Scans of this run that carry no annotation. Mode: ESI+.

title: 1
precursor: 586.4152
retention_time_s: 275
(586.419, 905)
(569.411, 35)
(569.388, 81)
(558.421, 1000)
(558.353, 38)
(558.312, 47)
(558.290, 31)
(558.270, 23)
(558.224, 20)
(558.148, 14)
(541.396, 259)
(523.378, 21)
(498.853, 16)
(439.337, 76)
(425.324, 28)
(414.262, 16)
(413.267, 37)
(411.314, 61)
(349.250, 18)
(299.151, 21)
(291.213, 28)
(291.163, 36)
(251.185, 71)
(233.172, 60)
(203.126, 49)
(175.133, 74)
(87.044, 22)
(59.050, 17)

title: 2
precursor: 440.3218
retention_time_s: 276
(423.315, 23)
(423.258, 91)
(419.314, 669)
(419.275, 26)
(419.254, 24)
(419.236, 25)
(419.210, 42)
(405.343, 26)
(405.285, 54)
(383.330, 1000)
(383.275, 49)
(383.197, 64)
(301.143, 341)
(293.180, 100)
(275.169, 96)
(231.156, 48)
(221.135, 37)
(203.129, 112)
(198.997, 32)
(175.132, 60)
(173.116, 30)
(170.083, 71)
(167.035, 31)
(149.023, 574)
(115.075, 70)
(101.059, 36)
(87.044, 99)
(59.050, 36)

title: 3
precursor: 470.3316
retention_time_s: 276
(470.330, 610)
(453.331, 52)
(453.302, 194)
(440.384, 35)
(440.294, 1000)
(440.228, 66)
(425.309, 38)
(423.258, 78)
(419.316, 302)
(419.257, 57)
(419.183, 28)
(405.290, 39)
(395.254, 31)
(383.328, 446)
(347.248, 36)
(301.141, 160)
(293.182, 38)
(279.175, 37)
(261.169, 35)
(247.132, 36)
(233.176, 53)
(203.127, 98)
(175.131, 130)
(173.113, 27)
(170.079, 42)
(149.022, 80)
(87.045, 39)
(59.051, 82)

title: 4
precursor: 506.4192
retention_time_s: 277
(506.412, 112)
(484.399, 36)
(484.344, 1000)
(484.297, 148)
(470.338, 540)
(470.253, 29)
(467.324, 534)
(467.274, 32)
(453.309, 298)
(453.230, 25)
(443.296, 98)
(440.346, 29)
(440.294, 437)
(425.309, 38)
(419.322, 45)
(419.307, 92)
(419.259, 29)
(383.335, 236)
(301.143, 84)
(293.183, 28)
(275.178, 26)
(261.167, 39)
(233.171, 31)
(217.139, 32)
(203.129, 59)
(175.132, 90)
(116.145, 40)
(88.113, 170)

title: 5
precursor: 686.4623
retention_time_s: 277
(686.456, 45)
(506.431, 25)
(506.370, 16)
(506.341, 72)
(506.315, 22)
(484.423, 15)
(484.344, 380)
(484.260, 15)
(484.232, 16)
(470.345, 90)
(470.319, 47)
(467.320, 151)
(453.310, 64)
(440.374, 23)
(440.333, 22)
(440.298, 101)
(440.274, 43)
(440.226, 16)
(435.312, 16)
(419.318, 51)
(391.285, 1000)
(383.326, 59)
(301.139, 17)
(279.160, 403)
(205.087, 84)
(167.033, 104)
(149.023, 446)
(113.130, 17)

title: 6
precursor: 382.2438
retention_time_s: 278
(365.271, 256)
(365.247, 365)
(365.215, 582)
(347.240, 582)
(337.235, 178)
(337.216, 310)
(309.232, 199)
(308.230, 188)
(308.203, 1000)
(308.174, 379)
(291.180, 523)
(289.196, 266)
(271.188, 176)
(261.172, 239)
(235.097, 214)
(233.177, 179)
(231.161, 835)
(203.124, 501)
(187.097, 163)
(175.130, 289)
(173.117, 433)
(159.067, 231)
(115.075, 770)
(102.129, 285)
(101.061, 223)
(87.045, 896)
(59.062, 190)
(59.051, 583)

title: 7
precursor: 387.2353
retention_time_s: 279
(387.233, 1000)
(382.357, 53)
(382.333, 43)
(382.280, 955)
(382.244, 667)
(382.198, 56)
(365.272, 80)
(365.227, 240)
(347.246, 101)
(341.191, 40)
(337.217, 120)
(329.240, 40)
(327.078, 70)
(308.222, 68)
(308.202, 65)
(308.169, 61)
(301.140, 53)
(291.184, 31)
(287.141, 50)
(233.168, 65)
(231.158, 127)
(217.152, 30)
(203.129, 94)
(191.127, 28)
(175.132, 61)
(173.124, 80)
(131.076, 29)
(59.065, 51)

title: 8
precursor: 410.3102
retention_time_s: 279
(393.291, 144)
(387.355, 69)
(387.235, 1000)
(387.200, 445)
(382.285, 334)
(382.242, 317)
(365.211, 79)
(347.246, 57)
(341.188, 71)
(327.079, 106)
(308.206, 58)
(287.149, 45)
(233.176, 62)
(231.166, 43)
(221.139, 33)
(203.131, 37)
(175.133, 74)
(173.124, 91)
(159.064, 44)
(151.026, 81)
(150.027, 111)
(149.023, 128)
(132.138, 189)
(115.077, 52)
(101.058, 48)
(87.045, 50)
(59.063, 47)
(59.052, 87)

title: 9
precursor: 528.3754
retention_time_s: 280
(528.373, 887)
(511.344, 137)
(410.379, 37)
(410.333, 44)
(410.276, 1000)
(393.291, 81)
(393.241, 72)
(387.284, 32)
(387.233, 384)
(387.197, 139)
(387.162, 34)
(382.358, 43)
(382.286, 176)
(382.241, 107)
(365.223, 54)
(349.259, 38)
(319.213, 42)
(291.215, 51)
(261.164, 37)
(250.176, 58)
(233.175, 56)
(215.126, 31)
(203.127, 80)
(175.131, 115)
(149.023, 49)
(132.134, 30)
(87.043, 50)
(59.051, 51)

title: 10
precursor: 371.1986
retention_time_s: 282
(371.202, 169)
(350.342, 1000)
(350.255, 29)
(350.211, 26)
(350.156, 20)
(333.308, 20)
(324.327, 153)
(324.253, 15)
(324.229, 35)
(324.202, 22)
(307.206, 17)
(307.171, 17)
(289.205, 11)
(279.186, 15)
(268.981, 12)
(259.191, 16)
(241.182, 14)
(151.094, 14)
(147.066, 34)
(129.056, 37)
(59.062, 160)

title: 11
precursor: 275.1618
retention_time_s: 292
(258.210, 82)
(258.177, 31)
(258.144, 117)
(258.071, 61)
(257.179, 41)
(257.136, 122)
(243.119, 1000)
(240.169, 128)
(227.087, 91)
(220.067, 28)
(216.142, 28)
(215.123, 37)
(215.077, 19)
(215.041, 28)
(190.955, 61)
(185.076, 65)
(173.130, 25)
(172.989, 217)
(169.053, 25)
(168.947, 140)
(167.983, 25)
(154.976, 51)
(149.974, 101)
(131.962, 47)
(131.079, 22)
(128.953, 332)
(113.953, 20)
(59.064, 68)

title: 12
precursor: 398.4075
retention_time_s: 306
(398.409, 496)
(381.372, 129)
(381.316, 33)
(381.281, 102)
(381.250, 314)
(363.280, 41)
(363.245, 51)
(357.149, 30)
(353.251, 33)
(340.357, 193)
(338.344, 33)
(335.255, 25)
(321.225, 175)
(251.186, 33)
(247.149, 40)
(233.173, 123)
(231.158, 37)
(189.112, 53)
(175.133, 193)
(174.040, 25)
(173.119, 38)
(173.041, 34)
(161.074, 23)
(131.070, 81)
(117.091, 28)
(115.077, 24)
(88.112, 24)
(59.062, 1000)

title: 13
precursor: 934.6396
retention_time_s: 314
(934.636, 1000)
(917.613, 10)
(899.602, 12)
(861.549, 24)
(843.538, 13)
(805.487, 63)
(787.477, 19)
(749.425, 182)
(731.412, 68)
(693.363, 108)
(675.352, 43)
(639.423, 19)
(637.300, 70)
(619.291, 25)
(583.361, 18)
(581.236, 50)
(563.228, 19)
(527.299, 79)
(471.236, 41)
(415.174, 31)

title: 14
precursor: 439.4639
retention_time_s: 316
(439.462, 841)
(422.364, 86)
(422.351, 165)
(422.297, 40)
(422.270, 53)
(421.353, 53)
(416.299, 92)
(404.291, 116)
(398.283, 160)
(398.113, 51)
(381.219, 50)
(379.243, 50)
(379.139, 50)
(376.316, 62)
(357.147, 103)
(352.939, 48)
(352.357, 416)
(301.133, 50)
(240.156, 40)
(240.145, 114)
(239.148, 189)
(174.044, 59)
(155.115, 40)
(115.078, 48)
(88.113, 1000)
(87.044, 42)
(67.056, 47)
(59.062, 187)

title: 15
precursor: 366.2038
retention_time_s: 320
(352.358, 155)
(352.238, 23)
(279.093, 32)
(101.060, 13)
(88.113, 1000)

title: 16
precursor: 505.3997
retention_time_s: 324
(505.407, 714)
(488.324, 62)
(470.358, 98)
(413.295, 34)
(174.127, 44)
(167.028, 36)
(115.083, 36)
(59.063, 1000)

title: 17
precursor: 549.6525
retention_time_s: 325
(549.648, 102)
(532.520, 36)
(514.443, 10)
(505.440, 862)
(505.387, 239)
(505.333, 1000)
(505.281, 41)
(505.262, 13)
(505.240, 14)
(505.202, 18)
(505.134, 38)
(489.251, 12)
(487.366, 20)
(470.341, 15)
(353.114, 27)
(327.238, 12)
(301.139, 12)
(240.995, 16)
(227.092, 13)
(59.063, 55)

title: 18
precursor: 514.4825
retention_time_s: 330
(514.487, 95)
(504.796, 35)
(504.437, 1000)
(504.377, 418)
(504.283, 62)
(498.467, 40)
(498.417, 194)
(498.392, 44)
(498.336, 451)
(497.380, 125)
(485.436, 118)
(485.368, 47)
(485.302, 35)
(482.321, 39)
(479.384, 42)
(469.339, 37)
(468.317, 37)
(464.449, 35)
(464.433, 78)
(463.377, 659)
(413.259, 39)
(264.265, 68)
(211.096, 183)
(193.085, 45)
(171.027, 45)
(165.092, 212)
(125.025, 33)
(88.112, 89)

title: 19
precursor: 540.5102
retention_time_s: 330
(540.514, 275)
(523.412, 443)
(522.427, 288)
(522.406, 191)
(514.457, 142)
(514.406, 197)
(514.377, 315)
(514.312, 197)
(514.266, 142)
(504.438, 1000)
(504.373, 556)
(498.412, 144)
(498.375, 165)
(498.337, 248)
(479.366, 141)
(464.447, 100)
(463.380, 619)
(463.350, 125)
(453.267, 188)
(413.261, 131)
(271.117, 119)
(211.093, 151)
(191.106, 422)
(165.090, 152)
(157.120, 105)
(149.095, 133)
(88.114, 146)
(59.063, 254)

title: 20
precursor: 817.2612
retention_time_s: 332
(817.259, 360)
(452.407, 1000)
(452.329, 48)
(452.294, 45)
(452.245, 14)
(444.398, 35)
(444.349, 12)
(444.318, 18)
(435.364, 53)
(427.378, 173)
(417.344, 13)
(352.333, 11)
(315.251, 42)
(239.148, 34)
(203.126, 56)
(200.126, 13)
(182.117, 301)
(59.063, 76)

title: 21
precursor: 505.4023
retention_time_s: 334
(505.402, 64)
(174.125, 38)
(59.078, 156)
(59.062, 1000)

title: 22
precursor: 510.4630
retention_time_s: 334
(510.464, 766)
(505.455, 14)
(505.446, 82)
(505.391, 501)
(505.361, 207)
(505.335, 897)
(505.287, 68)
(505.263, 111)
(505.225, 176)
(470.344, 70)
(452.406, 55)
(259.166, 10)
(184.071, 61)
(157.125, 16)
(149.022, 65)
(127.074, 22)
(119.035, 21)
(59.064, 1000)

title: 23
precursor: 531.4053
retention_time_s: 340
(531.410, 905)
(529.572, 16)
(513.405, 20)
(513.379, 16)
(449.362, 34)
(447.404, 37)
(447.344, 402)
(447.294, 1000)
(447.235, 57)
(447.202, 27)
(447.172, 19)
(445.894, 26)
(430.374, 26)
(345.208, 94)
(317.163, 13)
(311.191, 13)
(307.190, 65)
(301.150, 15)
(291.197, 55)
(289.177, 39)
(273.189, 46)
(253.118, 20)
(169.197, 14)
(167.033, 125)
(149.023, 566)
(141.113, 13)
(105.000, 42)
(85.110, 13)

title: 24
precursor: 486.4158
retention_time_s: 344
(486.416, 921)
(469.392, 1000)
(469.331, 62)
(405.365, 22)
(353.303, 400)
(301.129, 54)
(253.288, 837)
(217.145, 16)
(211.243, 31)
(203.129, 15)
(199.096, 355)
(197.233, 28)
(197.221, 19)
(183.213, 96)
(169.193, 94)
(155.180, 40)
(113.134, 48)
(101.061, 36)
(101.025, 77)
(99.118, 25)
(88.122, 15)
(88.113, 68)
(87.047, 23)
(85.103, 86)
(71.087, 178)
(60.066, 17)
(59.064, 166)
(57.072, 191)

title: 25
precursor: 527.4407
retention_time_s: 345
(527.438, 603)
(510.201, 24)
(486.419, 740)
(486.350, 211)
(486.305, 18)
(486.273, 86)
(486.249, 18)
(469.387, 1000)
(469.331, 23)
(469.306, 17)
(467.200, 23)
(408.308, 21)
(405.390, 21)
(384.915, 21)
(371.314, 20)
(353.303, 300)
(259.163, 30)
(253.286, 553)
(231.121, 24)
(217.117, 31)
(217.105, 19)
(211.238, 27)
(199.097, 178)
(197.225, 48)
(183.201, 31)
(175.135, 21)
(141.069, 28)
(59.063, 372)

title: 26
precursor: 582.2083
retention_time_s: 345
(582.213, 509)
(533.152, 130)
(527.508, 88)
(527.443, 980)
(527.368, 785)
(527.296, 154)
(527.254, 72)
(527.233, 55)
(527.196, 41)
(510.408, 48)
(486.458, 73)
(486.417, 513)
(486.360, 112)
(486.335, 73)
(486.299, 89)
(486.238, 142)
(479.235, 49)
(469.390, 694)
(353.297, 44)
(311.108, 71)
(304.152, 55)
(303.139, 83)
(302.143, 44)
(301.143, 93)
(283.259, 42)
(253.288, 273)
(237.078, 1000)
(217.109, 53)

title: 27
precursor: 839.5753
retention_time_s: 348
(839.578, 167)
(822.551, 112)
(703.577, 222)
(579.535, 1000)
(564.436, 12)
(449.358, 19)
(184.074, 34)
(146.045, 11)

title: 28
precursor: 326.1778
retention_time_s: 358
(326.179, 74)
(309.228, 1000)
(309.181, 13)
(303.178, 26)
(285.167, 52)
(251.185, 12)
(233.173, 30)
(199.025, 10)
(193.143, 34)
(183.102, 16)
(175.132, 120)
(173.044, 14)
(117.091, 48)
(88.113, 16)
(59.052, 162)
(57.037, 14)

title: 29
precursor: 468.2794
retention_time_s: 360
(451.359, 129)
(451.282, 18)
(451.232, 30)
(407.307, 24)
(349.265, 18)
(326.332, 38)
(326.254, 168)
(326.222, 36)
(326.187, 50)
(309.227, 1000)
(303.173, 21)
(285.165, 50)
(283.175, 319)
(251.183, 26)
(233.172, 53)
(231.159, 27)
(203.127, 41)
(193.143, 21)
(177.113, 33)
(175.133, 103)
(173.117, 30)
(173.080, 18)
(159.066, 23)
(133.085, 60)
(115.075, 37)
(101.061, 38)
(87.045, 31)
(59.051, 40)

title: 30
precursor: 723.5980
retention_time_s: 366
(723.595, 1000)
(721.302, 6)
(664.525, 245)
(540.532, 118)
(534.523, 7)
(516.517, 9)
(510.528, 12)

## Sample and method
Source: Mus musculus
Material: lipid standards
Run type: standard
Method: QTOF positive mode
Study: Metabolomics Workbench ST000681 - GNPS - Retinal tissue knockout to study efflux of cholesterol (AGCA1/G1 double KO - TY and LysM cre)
